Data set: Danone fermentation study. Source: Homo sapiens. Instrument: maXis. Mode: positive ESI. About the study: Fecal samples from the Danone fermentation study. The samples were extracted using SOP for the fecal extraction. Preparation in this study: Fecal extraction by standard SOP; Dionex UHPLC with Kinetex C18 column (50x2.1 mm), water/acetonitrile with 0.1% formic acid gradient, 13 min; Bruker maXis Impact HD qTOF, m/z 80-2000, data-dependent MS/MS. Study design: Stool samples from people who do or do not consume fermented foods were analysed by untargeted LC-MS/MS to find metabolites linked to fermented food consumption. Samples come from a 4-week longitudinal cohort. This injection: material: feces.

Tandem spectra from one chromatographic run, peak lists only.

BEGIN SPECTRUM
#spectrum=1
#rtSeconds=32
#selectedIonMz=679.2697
{174.1721, 5}
{181.0698, 5}
{288.9639, 5}
{337.1027, 56}
{338.1054, 9}
{362.1417, 8}
{365.1011, 7}
{365.1362, 100}
{366.1389, 44}
{610.0349, 5}
END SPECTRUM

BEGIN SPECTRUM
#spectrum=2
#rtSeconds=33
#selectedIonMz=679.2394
{245.0065, 4}
{337.1061, 76}
{338.1062, 10}
{339.1157, 5}
{365.1359, 100}
{366.1384, 24}
{367.1405, 5}
{399.0695, 5}
{417.8851, 5}
{603.4932, 5}
END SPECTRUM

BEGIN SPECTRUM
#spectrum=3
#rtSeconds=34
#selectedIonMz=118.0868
{116.9745, 7}
{117.0739, 7}
{117.9463, 5}
{117.9816, 10}
{118.0876, 100}
END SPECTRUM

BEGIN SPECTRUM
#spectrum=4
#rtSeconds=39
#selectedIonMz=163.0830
{105.0338, 100}
{126.1681, 17}
{136.0389, 12}
{139.0342, 11}
{139.9895, 13}
{144.0455, 8}
{151.0360, 15}
END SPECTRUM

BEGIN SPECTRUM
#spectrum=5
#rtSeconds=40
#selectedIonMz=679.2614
{149.0604, 4}
{262.2016, 6}
{337.1030, 37}
{338.0978, 5}
{365.1349, 100}
{366.1494, 18}
{367.1449, 11}
{416.4086, 4}
{450.9581, 4}
{553.9144, 5}
END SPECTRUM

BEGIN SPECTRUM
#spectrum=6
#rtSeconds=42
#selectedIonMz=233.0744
{83.0505, 7}
{126.0896, 6}
{167.0031, 6}
{185.0466, 7}
{186.0289, 8}
{191.0646, 6}
{205.0406, 6}
{218.0671, 8}
{228.9761, 5}
{233.0770, 100}
END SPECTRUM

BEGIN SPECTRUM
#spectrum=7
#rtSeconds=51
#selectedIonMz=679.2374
{177.0270, 5}
{237.0314, 7}
{275.0662, 6}
{337.1048, 57}
{338.0978, 14}
{364.1258, 6}
{365.1347, 100}
{366.1379, 31}
{397.9729, 5}
{567.7633, 5}
END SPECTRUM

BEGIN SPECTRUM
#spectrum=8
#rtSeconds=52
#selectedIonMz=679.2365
{185.0765, 4}
{203.0981, 5}
{318.8964, 7}
{337.1022, 50}
{364.7898, 5}
{365.0667, 7}
{365.1329, 100}
{366.1353, 29}
{383.1433, 5}
{477.1745, 5}
END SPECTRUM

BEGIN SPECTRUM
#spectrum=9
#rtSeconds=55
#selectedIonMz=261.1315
{102.0513, 100}
{131.0482, 84}
{132.1007, 84}
{186.0543, 84}
{196.0307, 90}
{207.1395, 81}
{233.0112, 81}
{245.0668, 97}
{245.1263, 84}
{255.0622, 90}
END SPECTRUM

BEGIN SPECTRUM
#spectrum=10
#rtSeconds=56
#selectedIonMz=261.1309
{121.0265, 7}
{134.0972, 7}
{142.9469, 7}
{143.1070, 6}
{183.0996, 7}
{210.0404, 6}
{215.0184, 9}
{224.1365, 8}
{242.0277, 7}
{261.1277, 100}
END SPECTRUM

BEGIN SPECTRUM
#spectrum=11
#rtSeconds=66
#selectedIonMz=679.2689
{337.1041, 75}
{338.1156, 11}
{363.2131, 5}
{365.1359, 100}
{366.1378, 30}
{391.0994, 5}
{443.8433, 5}
{542.9560, 6}
{572.8858, 5}
{573.9758, 5}
END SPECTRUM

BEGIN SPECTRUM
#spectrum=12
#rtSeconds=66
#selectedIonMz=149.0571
{84.9566, 2}
{95.0505, 3}
{105.0341, 24}
{106.0399, 2}
{129.9537, 3}
{132.0043, 2}
{138.8690, 2}
{140.0372, 3}
{149.0599, 100}
END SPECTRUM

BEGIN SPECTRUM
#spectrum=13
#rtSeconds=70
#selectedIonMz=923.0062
{247.9313, 13}
{321.9291, 18}
{453.9510, 11}
{545.9536, 10}
{565.9596, 18}
{677.9772, 45}
{678.9731, 9}
{789.9938, 69}
{790.9995, 8}
{923.0128, 100}
END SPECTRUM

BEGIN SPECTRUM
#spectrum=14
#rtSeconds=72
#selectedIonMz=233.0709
{105.0321, 59}
{149.0567, 62}
{160.0040, 53}
{167.0711, 47}
{193.0424, 45}
{197.0123, 52}
{209.0618, 60}
{210.1063, 64}
{215.0275, 100}
{217.1035, 40}
END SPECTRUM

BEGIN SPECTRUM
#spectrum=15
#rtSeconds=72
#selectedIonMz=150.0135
{99.0060, 10}
{105.0336, 100}
{105.9600, 8}
{118.0485, 22}
{132.0039, 19}
{135.1053, 13}
{150.0152, 43}
END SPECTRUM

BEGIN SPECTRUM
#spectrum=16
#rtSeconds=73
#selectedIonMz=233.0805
{105.0326, 11}
{129.0558, 7}
{137.0574, 6}
{155.0400, 8}
{172.9727, 7}
{178.9590, 7}
{190.1043, 8}
{218.0625, 8}
{227.0538, 7}
{233.0784, 100}
END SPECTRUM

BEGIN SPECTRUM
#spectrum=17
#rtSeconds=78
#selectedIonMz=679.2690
{127.0682, 3}
{267.0229, 4}
{321.7491, 5}
{337.1055, 45}
{338.1000, 13}
{365.1353, 100}
{366.1371, 17}
{367.1393, 7}
{384.1652, 4}
{563.8654, 4}
END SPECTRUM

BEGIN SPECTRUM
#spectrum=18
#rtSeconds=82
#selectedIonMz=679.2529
{222.0344, 4}
{337.1024, 73}
{338.1017, 5}
{359.9380, 5}
{365.1339, 100}
{366.1365, 28}
{367.1440, 6}
{563.4814, 5}
{630.7250, 9}
{633.0576, 5}
END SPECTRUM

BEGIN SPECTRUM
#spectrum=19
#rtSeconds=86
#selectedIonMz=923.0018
{246.9199, 11}
{247.9334, 23}
{250.9089, 14}
{321.9315, 19}
{453.9472, 9}
{545.9542, 18}
{565.9592, 23}
{677.9751, 49}
{789.9874, 74}
{923.0118, 100}
END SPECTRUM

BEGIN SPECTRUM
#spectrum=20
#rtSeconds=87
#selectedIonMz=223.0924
{84.9613, 10}
{105.0344, 10}
{111.9865, 5}
{172.9579, 6}
{187.1322, 6}
{195.0493, 7}
{201.9878, 5}
{203.8265, 5}
{216.9721, 8}
{223.0951, 100}
END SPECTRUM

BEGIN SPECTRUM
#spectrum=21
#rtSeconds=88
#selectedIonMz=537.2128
{121.0722, 5}
{225.0788, 5}
{225.1142, 14}
{301.0009, 5}
{336.9533, 6}
{337.1047, 100}
{338.1122, 10}
{342.0522, 6}
{348.7715, 5}
{498.5038, 5}
END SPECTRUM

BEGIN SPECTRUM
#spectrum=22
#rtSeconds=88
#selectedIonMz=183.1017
{97.9683, 48}
{123.0803, 19}
{125.0584, 15}
{131.9748, 28}
{141.9595, 48}
{159.9680, 59}
{165.0930, 42}
{172.0763, 14}
{177.9757, 22}
{183.0992, 100}
END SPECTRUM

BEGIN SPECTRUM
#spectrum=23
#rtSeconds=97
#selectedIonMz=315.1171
{105.0344, 16}
{149.0593, 100}
{150.0626, 17}
END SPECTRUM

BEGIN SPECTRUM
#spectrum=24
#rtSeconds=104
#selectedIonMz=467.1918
{167.0696, 13}
{181.0494, 9}
{192.1057, 11}
{236.0652, 9}
{251.0789, 12}
{348.8604, 11}
{397.0092, 9}
{449.1781, 11}
{459.8476, 11}
{467.1868, 100}
END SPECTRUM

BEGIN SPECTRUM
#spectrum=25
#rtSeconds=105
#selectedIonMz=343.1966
{105.0328, 40}
{128.9846, 5}
{141.0712, 6}
{163.0750, 100}
{164.0831, 13}
{211.0771, 6}
{257.0750, 9}
{283.1238, 7}
{319.9879, 5}
{343.1959, 43}
END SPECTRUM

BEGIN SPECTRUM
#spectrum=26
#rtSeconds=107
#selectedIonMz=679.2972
{143.0683, 23}
{261.1134, 6}
{337.1010, 56}
{338.1085, 18}
{365.1360, 100}
{366.1414, 22}
{367.1460, 12}
{372.0052, 4}
{461.0336, 5}
{505.9476, 5}
END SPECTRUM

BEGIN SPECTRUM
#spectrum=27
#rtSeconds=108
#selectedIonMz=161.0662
{97.0654, 8}
{105.0326, 6}
{113.9673, 6}
{143.0679, 8}
{161.0660, 100}
END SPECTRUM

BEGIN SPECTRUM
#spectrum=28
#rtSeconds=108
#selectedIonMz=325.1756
{151.0356, 18}
{179.0927, 10}
{189.1012, 29}
{207.1150, 32}
{225.1186, 14}
{261.0366, 19}
{280.1653, 9}
{281.1733, 10}
{323.1456, 13}
{325.1766, 100}
END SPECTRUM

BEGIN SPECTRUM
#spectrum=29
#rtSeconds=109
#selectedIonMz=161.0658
{105.0284, 6}
{116.9728, 4}
{119.0100, 4}
{126.0445, 4}
{134.0576, 4}
{137.0121, 4}
{143.0678, 10}
{150.0679, 7}
{153.0180, 4}
{161.0649, 100}
END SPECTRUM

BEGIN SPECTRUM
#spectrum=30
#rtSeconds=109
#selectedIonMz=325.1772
{163.0533, 10}
{181.1610, 11}
{207.1124, 37}
{216.1117, 10}
{247.0569, 8}
{280.1504, 8}
{281.1747, 10}
{283.0598, 11}
{320.0113, 9}
{325.1740, 100}
END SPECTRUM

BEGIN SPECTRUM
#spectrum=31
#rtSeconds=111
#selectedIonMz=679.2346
{101.0594, 5}
{143.0699, 15}
{145.8889, 5}
{279.1423, 5}
{337.1034, 49}
{338.1060, 14}
{339.1208, 5}
{365.1356, 100}
{366.1422, 19}
{367.1376, 7}
END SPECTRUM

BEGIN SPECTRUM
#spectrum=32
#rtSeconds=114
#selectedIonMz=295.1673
{143.0035, 9}
{146.0598, 11}
{157.0643, 10}
{166.0545, 11}
{178.1083, 10}
{195.1110, 55}
{196.1158, 10}
{197.0074, 9}
{277.0812, 10}
{295.1661, 100}
END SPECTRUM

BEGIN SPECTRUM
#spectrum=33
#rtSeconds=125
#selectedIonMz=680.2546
{158.8109, 5}
{316.0059, 4}
{337.1041, 42}
{338.1060, 9}
{339.1085, 6}
{348.0291, 3}
{365.1367, 100}
{366.1418, 10}
{576.9762, 4}
{630.0518, 4}
END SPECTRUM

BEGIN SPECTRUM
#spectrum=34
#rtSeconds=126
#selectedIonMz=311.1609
{97.0624, 4}
{135.0924, 4}
{193.0990, 4}
{194.0979, 4}
{211.1082, 17}
{247.0761, 3}
{269.1026, 3}
{309.1364, 13}
{309.1794, 3}
{311.1609, 100}
END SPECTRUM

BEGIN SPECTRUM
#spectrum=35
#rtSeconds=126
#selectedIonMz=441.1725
{177.0497, 8}
{227.0581, 6}
{233.0631, 11}
{331.1270, 7}
{337.0778, 6}
{394.1321, 6}
{400.0860, 9}
{424.1131, 8}
{439.2314, 7}
{441.1683, 100}
END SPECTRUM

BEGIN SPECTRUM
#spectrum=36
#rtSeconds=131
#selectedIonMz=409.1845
{184.0128, 9}
{192.0694, 10}
{214.0499, 8}
{215.0530, 8}
{347.2314, 8}
{391.1928, 19}
{392.1971, 8}
{395.2319, 8}
{407.2007, 9}
{409.1905, 100}
END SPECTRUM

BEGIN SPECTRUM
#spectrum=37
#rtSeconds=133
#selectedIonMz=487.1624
{149.0545, 4}
{173.0789, 4}
{209.0783, 58}
{210.0837, 8}
{211.0812, 5}
{249.2927, 4}
{299.1564, 5}
{301.0732, 100}
{302.0752, 15}
{303.0688, 9}
END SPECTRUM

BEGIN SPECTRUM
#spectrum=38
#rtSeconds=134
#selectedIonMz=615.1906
{283.1055, 4}
{301.0785, 11}
{337.1034, 100}
{337.2084, 4}
{338.1082, 25}
{339.0994, 4}
{386.0988, 3}
{405.0884, 4}
{532.5666, 4}
{558.1347, 4}
END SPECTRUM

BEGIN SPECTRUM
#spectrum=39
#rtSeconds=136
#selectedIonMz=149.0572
{91.0543, 4}
{102.9710, 3}
{105.0101, 2}
{105.0340, 19}
{107.0183, 3}
{120.9434, 4}
{135.1066, 5}
{144.9832, 2}
{149.0592, 100}
END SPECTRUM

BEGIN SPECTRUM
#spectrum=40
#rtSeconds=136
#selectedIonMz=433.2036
{124.0516, 9}
{140.9871, 8}
{149.0586, 9}
{151.0364, 12}
{173.0800, 10}
{237.0953, 9}
{261.1025, 9}
{342.9926, 11}
{431.1097, 12}
{433.2063, 100}
END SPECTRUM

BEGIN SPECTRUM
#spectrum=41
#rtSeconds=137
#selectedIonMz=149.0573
{84.0414, 2}
{95.0476, 3}
{105.0327, 22}
{135.1036, 2}
{149.0596, 100}
END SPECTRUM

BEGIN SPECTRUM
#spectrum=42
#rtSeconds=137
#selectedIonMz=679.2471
{183.0676, 6}
{217.0756, 5}
{234.1143, 7}
{261.2794, 5}
{323.1513, 5}
{337.1023, 45}
{338.1056, 16}
{365.1381, 100}
{366.1360, 32}
{367.1427, 7}
END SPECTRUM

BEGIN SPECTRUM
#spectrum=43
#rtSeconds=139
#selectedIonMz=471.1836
{149.1028, 13}
{235.0951, 14}
{255.0618, 12}
{288.9264, 12}
{302.0360, 12}
{332.1103, 12}
{348.1075, 16}
{351.1508, 16}
{469.1697, 13}
{471.1868, 100}
END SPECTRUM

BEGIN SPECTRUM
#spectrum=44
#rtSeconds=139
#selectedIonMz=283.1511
{99.0454, 13}
{185.0836, 6}
{217.1180, 5}
{219.0655, 5}
{235.1226, 5}
{257.0298, 5}
{265.1426, 14}
{279.0273, 5}
{281.1319, 14}
{283.1519, 100}
END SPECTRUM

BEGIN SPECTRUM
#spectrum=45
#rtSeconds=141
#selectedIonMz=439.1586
{139.0375, 16}
{139.0628, 11}
{151.0066, 11}
{193.0466, 12}
{249.1412, 13}
{305.1048, 23}
{306.0999, 17}
{399.0792, 11}
{437.2277, 26}
{439.1616, 100}
END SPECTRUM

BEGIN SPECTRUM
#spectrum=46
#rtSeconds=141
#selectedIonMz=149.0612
{85.0659, 3}
{95.0545, 3}
{105.0326, 11}
{106.0399, 9}
{107.0753, 2}
{120.0285, 2}
{121.1012, 3}
{134.1012, 3}
{135.1048, 3}
{149.0607, 100}
END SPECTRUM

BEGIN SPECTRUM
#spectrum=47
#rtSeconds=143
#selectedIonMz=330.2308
{105.0341, 20}
{107.0493, 12}
{116.1023, 26}
{136.0401, 9}
{149.0587, 100}
{165.0333, 10}
{165.0597, 15}
{219.0876, 12}
{271.0210, 10}
{328.1464, 14}
END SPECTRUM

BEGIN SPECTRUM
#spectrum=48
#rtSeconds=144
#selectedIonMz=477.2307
{149.0609, 1}
{178.0815, 1}
{308.9631, 1}
{310.1505, 1}
{374.1187, 2}
{389.0672, 1}
{413.1740, 1}
{468.3987, 1}
{475.0941, 1}
{477.2303, 100}
END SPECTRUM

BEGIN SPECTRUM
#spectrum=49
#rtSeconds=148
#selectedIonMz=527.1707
{231.0545, 19}
{233.0923, 6}
{271.1109, 8}
{279.1193, 8}
{283.1511, 7}
{317.0865, 7}
{318.0909, 6}
{353.1337, 6}
{483.1595, 6}
{527.1683, 100}
END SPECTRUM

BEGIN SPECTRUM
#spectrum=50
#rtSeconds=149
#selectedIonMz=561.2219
{195.0335, 4}
{213.0437, 17}
{231.0529, 37}
{232.0563, 5}
{249.0652, 40}
{337.1036, 3}
{385.1689, 3}
{387.1318, 100}
{388.1357, 19}
{405.1429, 4}
END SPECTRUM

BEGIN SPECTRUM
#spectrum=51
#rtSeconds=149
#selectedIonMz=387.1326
{191.0724, 6}
{213.0407, 26}
{231.0520, 51}
{232.0560, 9}
{249.0641, 73}
{250.0631, 9}
{283.1339, 6}
{299.0758, 6}
{372.1548, 7}
{387.1327, 100}
END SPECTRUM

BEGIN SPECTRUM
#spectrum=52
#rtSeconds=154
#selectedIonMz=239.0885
{105.0699, 6}
{135.0564, 7}
{163.0783, 7}
{164.0720, 9}
{196.0361, 10}
{220.0611, 7}
{220.1010, 8}
{223.1381, 6}
{235.0856, 11}
{239.0884, 100}
END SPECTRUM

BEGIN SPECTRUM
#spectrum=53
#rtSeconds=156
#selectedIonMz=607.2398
{249.1059, 13}
{265.1321, 11}
{267.1615, 13}
{291.1229, 16}
{337.1093, 13}
{365.1343, 25}
{445.1770, 16}
{604.3514, 12}
{605.2220, 100}
{607.2362, 92}
END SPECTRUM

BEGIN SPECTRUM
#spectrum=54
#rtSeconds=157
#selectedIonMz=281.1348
{97.0660, 5}
{111.1195, 5}
{126.0403, 5}
{127.0361, 5}
{165.0863, 11}
{169.0646, 5}
{245.0300, 5}
{276.0368, 5}
{279.1213, 5}
{281.1347, 100}
END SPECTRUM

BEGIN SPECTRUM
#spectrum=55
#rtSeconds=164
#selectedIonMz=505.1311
{170.0343, 10}
{205.0816, 8}
{220.0395, 8}
{293.1346, 10}
{337.1059, 11}
{413.1398, 8}
{469.7426, 8}
{475.1728, 8}
{503.1775, 10}
{505.1351, 100}
END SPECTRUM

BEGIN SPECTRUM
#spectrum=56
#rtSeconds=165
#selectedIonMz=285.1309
{121.0629, 5}
{145.1035, 4}
{173.1361, 4}
{177.1319, 4}
{223.1518, 4}
{225.0469, 4}
{249.1553, 5}
{266.1404, 4}
{268.1226, 5}
{285.1307, 100}
END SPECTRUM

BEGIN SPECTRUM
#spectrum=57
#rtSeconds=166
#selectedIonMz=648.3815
{89.0613, 12}
{133.0859, 13}
{177.1106, 8}
{181.0489, 26}
{303.1198, 10}
{337.1031, 100}
{338.1067, 13}
{631.3516, 32}
{632.3565, 12}
{648.3823, 61}
END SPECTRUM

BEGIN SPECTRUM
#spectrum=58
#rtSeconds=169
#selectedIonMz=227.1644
{109.1007, 44}
{123.0799, 22}
{127.1124, 98}
{128.1140, 11}
{151.1107, 22}
{167.1411, 13}
{169.1234, 14}
{209.1543, 100}
{210.1571, 10}
{227.1656, 59}
END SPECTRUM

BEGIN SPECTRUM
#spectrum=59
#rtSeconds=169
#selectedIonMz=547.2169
{137.0644, 6}
{138.0592, 7}
{180.0138, 5}
{233.0760, 7}
{267.1548, 15}
{305.1245, 5}
{337.1014, 27}
{338.1221, 6}
{427.9815, 7}
{547.2128, 100}
END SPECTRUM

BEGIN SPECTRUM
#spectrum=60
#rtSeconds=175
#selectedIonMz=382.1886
{89.0606, 3}
{237.1096, 2}
{293.0644, 1}
{305.1624, 1}
{365.1533, 2}
{365.1953, 1}
{371.7005, 2}
{379.6896, 2}
{380.1819, 3}
{382.1890, 100}
END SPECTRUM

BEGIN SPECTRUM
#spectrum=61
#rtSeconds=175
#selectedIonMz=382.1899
{99.0437, 3}
{133.0832, 4}
{193.0640, 2}
{265.1352, 3}
{313.9986, 3}
{371.7007, 3}
{379.6922, 4}
{380.2169, 3}
{380.2632, 3}
{382.1891, 100}
END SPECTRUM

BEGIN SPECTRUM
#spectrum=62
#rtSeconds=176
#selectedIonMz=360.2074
{89.0591, 100}
{105.0342, 30}
{133.0856, 42}
{144.0753, 19}
{163.0765, 69}
{181.0483, 33}
{219.1194, 19}
{233.1083, 21}
{298.0787, 21}
{337.1633, 19}
END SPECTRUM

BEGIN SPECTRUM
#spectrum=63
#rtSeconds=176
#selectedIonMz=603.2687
{209.0489, 4}
{227.0587, 20}
{245.0692, 40}
{246.0734, 4}
{263.0797, 55}
{264.0819, 6}
{415.1636, 100}
{416.1671, 21}
{417.1712, 5}
{433.1729, 6}
END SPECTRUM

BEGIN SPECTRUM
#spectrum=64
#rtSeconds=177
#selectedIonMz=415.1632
{153.0207, 5}
{171.0301, 4}
{209.0499, 12}
{227.0595, 36}
{228.0623, 9}
{245.0698, 76}
{263.0795, 85}
{264.0815, 6}
{281.0873, 5}
{415.1626, 100}
END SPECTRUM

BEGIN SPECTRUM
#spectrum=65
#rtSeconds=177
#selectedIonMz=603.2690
{209.0484, 3}
{227.0594, 14}
{245.0696, 34}
{246.0728, 4}
{263.0805, 40}
{264.0847, 3}
{415.1644, 100}
{416.1673, 17}
{417.1655, 4}
{433.1730, 4}
END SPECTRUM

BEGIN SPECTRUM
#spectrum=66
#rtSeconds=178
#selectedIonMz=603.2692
{181.0511, 14}
{227.0541, 8}
{245.0702, 30}
{263.0779, 59}
{281.0910, 9}
{337.1024, 13}
{365.1331, 6}
{413.2767, 7}
{415.1646, 100}
{416.1700, 28}
END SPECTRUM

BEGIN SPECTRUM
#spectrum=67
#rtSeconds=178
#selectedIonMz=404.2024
{89.0606, 2}
{133.0857, 2}
{163.0780, 2}
{177.1072, 3}
{230.1159, 4}
{296.1539, 2}
{337.1162, 2}
{349.1818, 3}
{401.6956, 7}
{404.2025, 100}
END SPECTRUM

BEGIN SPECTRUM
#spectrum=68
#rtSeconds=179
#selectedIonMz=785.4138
{376.0964, 1}
{413.0514, 2}
{473.1478, 1}
{596.2184, 2}
{688.6917, 1}
{765.4406, 2}
{781.4669, 2}
{782.4776, 2}
{782.6183, 1}
{785.4166, 100}
END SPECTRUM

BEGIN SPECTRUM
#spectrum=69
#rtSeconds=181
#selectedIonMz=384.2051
{89.0607, 4}
{133.0849, 4}
{197.1088, 2}
{233.1359, 2}
{309.1726, 2}
{338.1923, 2}
{382.1590, 2}
{382.2049, 3}
{382.6928, 3}
{384.2051, 100}
END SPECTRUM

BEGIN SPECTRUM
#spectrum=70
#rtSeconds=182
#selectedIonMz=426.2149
{89.0600, 5}
{99.0425, 4}
{133.0895, 3}
{208.1012, 3}
{234.1279, 2}
{371.2034, 4}
{393.2050, 3}
{423.7030, 4}
{424.7129, 2}
{426.2155, 100}
END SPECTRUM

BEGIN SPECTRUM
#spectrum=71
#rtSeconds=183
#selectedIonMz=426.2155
{89.0597, 7}
{230.1161, 3}
{318.6679, 4}
{325.0695, 3}
{375.2025, 3}
{415.2234, 5}
{416.2312, 4}
{423.7067, 4}
{424.2064, 3}
{426.2169, 100}
END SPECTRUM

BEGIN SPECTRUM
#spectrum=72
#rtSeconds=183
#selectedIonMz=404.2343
{85.0263, 17}
{89.0599, 100}
{90.0615, 18}
{122.0625, 21}
{133.0835, 54}
{134.0930, 23}
{210.1190, 29}
{239.1422, 17}
{263.0741, 22}
{305.1595, 19}
END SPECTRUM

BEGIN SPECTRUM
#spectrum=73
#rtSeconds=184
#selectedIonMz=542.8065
{87.0429, 21}
{89.0586, 43}
{133.0843, 68}
{261.1313, 26}
{349.1821, 26}
{393.2112, 25}
{534.2957, 100}
{534.7987, 87}
{535.3011, 24}
{535.7911, 19}
END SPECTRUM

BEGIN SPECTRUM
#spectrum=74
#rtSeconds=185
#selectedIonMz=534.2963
{89.0604, 100}
{177.1173, 27}
{217.1027, 48}
{243.1248, 27}
{261.1283, 27}
{349.1863, 25}
{371.1645, 19}
{393.2148, 22}
{481.2565, 19}
{523.3038, 23}
END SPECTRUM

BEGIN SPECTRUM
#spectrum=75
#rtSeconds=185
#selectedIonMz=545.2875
{89.0596, 10}
{177.1110, 5}
{337.1046, 7}
{534.2985, 13}
{534.8010, 9}
{535.3029, 4}
{542.2779, 16}
{542.7777, 11}
{543.2844, 4}
{545.2864, 100}
END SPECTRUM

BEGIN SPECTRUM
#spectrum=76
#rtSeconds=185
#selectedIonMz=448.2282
{133.0844, 4}
{296.1520, 6}
{366.0817, 3}
{406.2080, 3}
{435.2218, 5}
{437.2321, 5}
{438.2368, 4}
{445.2170, 3}
{446.2272, 4}
{448.2298, 100}
END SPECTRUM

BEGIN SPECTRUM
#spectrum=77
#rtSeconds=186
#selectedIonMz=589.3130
{89.0592, 4}
{133.0876, 4}
{349.1777, 5}
{393.2068, 5}
{578.3300, 11}
{578.8210, 11}
{586.3040, 27}
{586.8089, 18}
{587.3082, 8}
{589.3105, 100}
END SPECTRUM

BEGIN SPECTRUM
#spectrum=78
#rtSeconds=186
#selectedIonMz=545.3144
{89.0603, 18}
{133.0857, 12}
{155.0712, 4}
{177.1141, 8}
{181.0480, 13}
{199.0954, 5}
{233.0781, 16}
{283.1776, 4}
{337.1041, 100}
{338.1084, 21}
END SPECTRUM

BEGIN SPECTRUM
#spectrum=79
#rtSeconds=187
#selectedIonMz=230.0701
{105.0332, 69}
{149.0588, 19}
{150.0628, 15}
{160.9921, 11}
{163.0286, 9}
{179.0010, 14}
{181.0374, 9}
{197.0115, 15}
{215.0228, 53}
{230.0701, 100}
END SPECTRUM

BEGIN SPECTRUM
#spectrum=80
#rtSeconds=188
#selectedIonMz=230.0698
{105.0330, 62}
{149.0587, 19}
{150.0619, 15}
{163.0283, 15}
{179.0009, 19}
{181.0395, 15}
{197.0117, 23}
{215.0225, 37}
{225.0663, 16}
{230.0706, 100}
END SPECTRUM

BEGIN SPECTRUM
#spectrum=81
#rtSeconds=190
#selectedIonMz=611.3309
{89.0600, 19}
{133.0871, 12}
{287.1503, 4}
{345.1764, 6}
{600.3330, 12}
{600.8384, 10}
{608.3161, 17}
{608.8177, 12}
{609.3337, 6}
{611.3271, 100}
END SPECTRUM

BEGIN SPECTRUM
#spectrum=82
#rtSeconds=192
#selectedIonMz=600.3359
{89.0603, 100}
{133.0857, 55}
{177.1136, 39}
{217.1032, 24}
{261.1328, 18}
{283.1490, 35}
{349.1888, 20}
{437.2320, 47}
{525.2838, 16}
{600.3309, 29}
END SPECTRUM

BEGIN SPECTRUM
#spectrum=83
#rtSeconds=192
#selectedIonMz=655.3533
{261.1284, 4}
{337.1064, 15}
{338.1086, 13}
{644.3632, 12}
{644.8726, 8}
{652.3481, 19}
{652.8542, 13}
{653.2377, 8}
{653.3576, 7}
{655.3542, 100}
END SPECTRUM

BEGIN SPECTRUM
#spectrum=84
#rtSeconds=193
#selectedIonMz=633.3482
{89.0594, 7}
{133.0855, 8}
{181.0504, 8}
{343.1635, 8}
{344.1731, 12}
{622.3499, 11}
{622.8514, 7}
{630.3341, 19}
{630.8382, 11}
{633.3400, 100}
END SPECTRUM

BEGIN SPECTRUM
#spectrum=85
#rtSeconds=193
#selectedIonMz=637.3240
{89.0603, 8}
{285.1613, 9}
{343.1656, 46}
{344.1718, 71}
{345.1773, 18}
{512.2355, 9}
{633.8438, 100}
{634.3436, 57}
{634.8448, 25}
{637.3248, 60}
END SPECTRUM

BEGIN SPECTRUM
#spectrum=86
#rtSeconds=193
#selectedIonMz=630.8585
{89.0580, 45}
{133.0863, 59}
{177.1114, 34}
{233.0717, 15}
{287.1459, 15}
{393.2061, 21}
{619.8726, 23}
{622.3480, 100}
{622.8506, 71}
{623.3438, 18}
END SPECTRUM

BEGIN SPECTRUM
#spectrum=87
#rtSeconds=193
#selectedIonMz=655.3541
{133.0872, 12}
{337.1042, 16}
{338.1066, 16}
{481.2596, 7}
{644.3567, 8}
{644.8579, 8}
{652.3428, 14}
{652.8535, 17}
{653.3588, 10}
{655.3537, 100}
END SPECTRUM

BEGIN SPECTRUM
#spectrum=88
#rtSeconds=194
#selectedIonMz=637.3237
{89.0607, 4}
{343.1646, 13}
{344.1728, 21}
{469.2531, 4}
{633.3408, 11}
{633.8433, 100}
{634.3413, 60}
{634.8430, 24}
{635.3474, 5}
{637.3213, 19}
END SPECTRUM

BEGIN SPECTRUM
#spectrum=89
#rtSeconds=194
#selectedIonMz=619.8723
{89.0609, 67}
{133.0850, 100}
{177.1108, 51}
{261.1334, 41}
{287.1503, 27}
{305.1402, 41}
{349.1872, 50}
{393.2105, 39}
{437.2412, 37}
{481.2670, 35}
END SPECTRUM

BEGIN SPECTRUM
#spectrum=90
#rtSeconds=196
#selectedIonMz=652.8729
{89.0604, 17}
{133.0855, 13}
{177.1122, 13}
{337.1034, 100}
{338.1107, 23}
{393.2130, 6}
{641.8875, 7}
{644.3646, 62}
{644.8627, 39}
{645.3634, 17}
END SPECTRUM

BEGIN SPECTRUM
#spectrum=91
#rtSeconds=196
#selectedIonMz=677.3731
{89.0601, 7}
{133.0857, 21}
{337.1065, 18}
{365.1359, 54}
{666.3752, 14}
{666.8683, 7}
{674.3533, 22}
{674.8621, 19}
{675.3568, 9}
{677.3656, 100}
END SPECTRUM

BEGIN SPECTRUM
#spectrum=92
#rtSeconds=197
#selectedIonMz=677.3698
{89.0597, 9}
{133.0871, 13}
{337.1050, 9}
{365.1364, 11}
{666.3726, 12}
{666.8775, 6}
{674.3560, 17}
{674.8625, 19}
{675.3711, 6}
{677.3687, 100}
END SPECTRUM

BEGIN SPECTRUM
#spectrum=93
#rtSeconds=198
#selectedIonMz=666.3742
{89.0593, 46}
{133.0858, 71}
{177.1116, 21}
{305.1638, 17}
{349.1865, 17}
{351.1748, 21}
{481.2572, 22}
{525.2946, 19}
{655.3823, 21}
{666.3761, 100}
END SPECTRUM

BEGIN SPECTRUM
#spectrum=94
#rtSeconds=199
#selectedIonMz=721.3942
{133.0865, 11}
{221.1411, 4}
{481.2612, 5}
{710.4028, 8}
{710.8979, 5}
{711.3881, 5}
{718.3873, 22}
{718.8903, 26}
{719.4048, 13}
{721.3948, 100}
END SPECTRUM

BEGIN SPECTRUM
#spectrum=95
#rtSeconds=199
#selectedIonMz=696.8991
{89.0608, 46}
{133.0862, 49}
{177.1105, 38}
{437.2375, 27}
{481.2594, 24}
{686.4121, 20}
{688.3915, 62}
{688.8970, 44}
{689.3938, 31}
{696.8959, 100}
END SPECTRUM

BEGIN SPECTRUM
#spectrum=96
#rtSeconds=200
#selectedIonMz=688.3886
{89.0605, 54}
{133.0848, 72}
{177.1099, 27}
{349.1822, 22}
{393.2093, 30}
{419.2229, 17}
{481.2552, 17}
{677.3867, 20}
{685.3566, 17}
{688.3884, 100}
END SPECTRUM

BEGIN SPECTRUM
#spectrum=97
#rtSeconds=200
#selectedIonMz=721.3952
{89.0615, 11}
{133.0856, 15}
{177.1120, 8}
{221.1375, 5}
{261.1414, 6}
{710.3956, 5}
{718.3771, 12}
{718.9009, 14}
{719.4150, 13}
{721.3959, 100}
END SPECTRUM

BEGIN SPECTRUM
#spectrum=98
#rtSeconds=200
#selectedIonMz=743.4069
{87.0443, 7}
{133.0857, 12}
{393.2095, 9}
{437.2429, 7}
{732.9238, 8}
{740.3921, 11}
{740.8994, 9}
{740.9337, 15}
{741.3960, 20}
{743.4039, 100}
END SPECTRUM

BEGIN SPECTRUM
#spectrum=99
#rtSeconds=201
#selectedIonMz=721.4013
{89.0608, 6}
{133.0852, 10}
{305.1545, 4}
{710.3988, 21}
{710.9011, 7}
{711.4026, 4}
{718.3847, 10}
{718.9017, 15}
{719.3978, 10}
{721.3914, 100}
END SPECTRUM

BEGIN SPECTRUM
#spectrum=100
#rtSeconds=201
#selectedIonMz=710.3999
{89.0597, 86}
{133.0853, 100}
{177.1110, 66}
{349.1800, 32}
{365.1340, 54}
{481.2619, 39}
{526.2880, 31}
{699.4155, 38}
{707.9368, 38}
{710.3950, 95}
END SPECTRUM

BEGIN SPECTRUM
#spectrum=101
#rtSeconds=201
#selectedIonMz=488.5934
{89.0611, 22}
{133.0870, 20}
{166.0925, 16}
{177.1120, 8}
{233.0817, 8}
{350.1824, 8}
{393.2149, 10}
{486.5828, 61}
{486.9217, 21}
{488.5935, 100}
END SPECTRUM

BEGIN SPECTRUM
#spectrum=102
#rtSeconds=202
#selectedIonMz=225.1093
{110.0268, 7}
{121.1008, 7}
{144.0973, 7}
{159.9706, 8}
{197.0623, 8}
{203.0820, 7}
{204.0755, 6}
{206.1177, 6}
{215.1028, 8}
{225.1091, 100}
END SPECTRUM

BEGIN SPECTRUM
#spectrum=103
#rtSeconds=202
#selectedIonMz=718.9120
{89.0606, 58}
{133.0848, 57}
{181.0502, 20}
{305.1555, 19}
{327.2054, 17}
{710.4017, 46}
{710.9035, 35}
{711.4034, 25}
{716.4437, 18}
{718.9058, 100}
END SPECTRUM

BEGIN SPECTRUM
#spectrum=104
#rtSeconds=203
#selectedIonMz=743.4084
{89.0611, 7}
{133.0845, 4}
{177.1127, 4}
{732.4096, 15}
{732.9133, 8}
{733.4237, 7}
{740.3951, 15}
{740.9135, 20}
{741.4236, 16}
{743.4066, 100}
END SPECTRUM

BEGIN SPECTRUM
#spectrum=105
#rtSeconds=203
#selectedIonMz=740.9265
{89.0595, 100}
{133.0848, 46}
{393.2194, 22}
{525.3005, 27}
{730.4399, 22}
{732.4139, 62}
{732.9164, 66}
{733.4227, 43}
{733.9136, 23}
{739.1938, 22}
END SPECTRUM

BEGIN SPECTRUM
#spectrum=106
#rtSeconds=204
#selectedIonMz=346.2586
{140.1446, 9}
{155.1075, 11}
{163.0751, 12}
{164.0799, 10}
{173.1149, 8}
{214.1247, 9}
{214.1452, 12}
{293.2145, 11}
{327.2149, 8}
{346.2616, 100}
END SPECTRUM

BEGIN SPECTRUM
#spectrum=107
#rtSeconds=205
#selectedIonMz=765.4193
{89.0593, 9}
{133.0881, 7}
{327.2089, 5}
{481.2661, 6}
{754.4271, 13}
{754.9442, 9}
{762.4138, 18}
{762.9358, 23}
{763.4219, 8}
{765.4202, 100}
END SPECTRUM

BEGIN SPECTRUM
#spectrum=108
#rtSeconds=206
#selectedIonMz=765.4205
{89.0599, 9}
{133.0848, 22}
{177.1124, 11}
{754.4321, 19}
{754.9338, 21}
{755.4183, 10}
{762.4204, 27}
{762.9381, 44}
{763.4362, 35}
{765.4219, 100}
END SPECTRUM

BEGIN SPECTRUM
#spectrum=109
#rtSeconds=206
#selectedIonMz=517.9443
{83.0877, 14}
{89.0622, 13}
{131.0721, 17}
{133.0815, 19}
{177.1119, 15}
{481.2617, 12}
{515.9320, 30}
{516.2023, 12}
{516.2656, 13}
{517.9489, 100}
END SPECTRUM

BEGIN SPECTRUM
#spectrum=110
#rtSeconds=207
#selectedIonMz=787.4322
{89.0598, 7}
{177.1083, 8}
{569.3110, 7}
{613.3483, 7}
{776.4395, 15}
{776.9594, 19}
{784.4207, 18}
{784.9493, 28}
{785.4526, 36}
{787.4329, 100}
END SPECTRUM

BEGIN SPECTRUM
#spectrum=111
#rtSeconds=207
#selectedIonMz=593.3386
{133.0860, 19}
{177.1078, 20}
{221.1358, 24}
{337.0906, 20}
{343.1622, 68}
{344.1768, 30}
{345.1814, 54}
{468.2537, 20}
{591.3153, 61}
{593.3322, 100}
END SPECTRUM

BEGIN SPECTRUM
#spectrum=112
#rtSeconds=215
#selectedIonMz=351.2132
{134.0984, 3}
{136.0372, 3}
{149.1361, 3}
{152.0796, 3}
{181.0850, 3}
{221.1330, 3}
{269.0519, 4}
{322.1356, 3}
{349.1699, 14}
{351.2162, 100}
END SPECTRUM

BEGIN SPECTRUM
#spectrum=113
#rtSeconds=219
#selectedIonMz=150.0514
{105.0350, 100}
{121.1015, 14}
{122.0204, 24}
{135.1038, 94}
END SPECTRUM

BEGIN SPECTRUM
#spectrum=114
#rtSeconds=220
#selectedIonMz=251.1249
{107.0613, 8}
{120.0800, 7}
{140.0441, 8}
{187.0875, 8}
{191.0045, 8}
{209.1018, 7}
{211.0149, 9}
{216.1039, 11}
{241.8840, 7}
{251.1235, 100}
END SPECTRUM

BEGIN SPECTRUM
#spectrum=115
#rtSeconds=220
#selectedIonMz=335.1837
{105.0163, 5}
{149.0620, 8}
{150.0511, 5}
{189.1186, 4}
{207.1654, 5}
{272.1613, 6}
{276.0945, 5}
{305.0680, 8}
{333.1671, 5}
{335.1859, 100}
END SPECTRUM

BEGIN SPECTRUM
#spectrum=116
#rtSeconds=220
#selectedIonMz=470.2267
{199.0995, 15}
{261.1131, 14}
{301.1728, 15}
{337.1923, 13}
{345.1457, 100}
{345.8741, 15}
{467.1603, 16}
{467.2265, 15}
{468.2973, 24}
{470.2269, 31}
END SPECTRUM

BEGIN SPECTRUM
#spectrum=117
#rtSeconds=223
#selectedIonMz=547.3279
{180.1054, 10}
{188.1084, 10}
{272.1513, 24}
{298.1635, 27}
{335.1805, 16}
{337.1052, 55}
{338.1078, 17}
{422.2355, 23}
{545.3121, 26}
{547.3320, 100}
END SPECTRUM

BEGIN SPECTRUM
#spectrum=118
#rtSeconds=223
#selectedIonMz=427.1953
{125.0958, 5}
{143.1054, 6}
{177.0932, 5}
{205.0475, 6}
{209.0836, 14}
{247.1710, 5}
{299.0963, 5}
{411.2420, 5}
{425.2130, 50}
{427.1949, 100}
END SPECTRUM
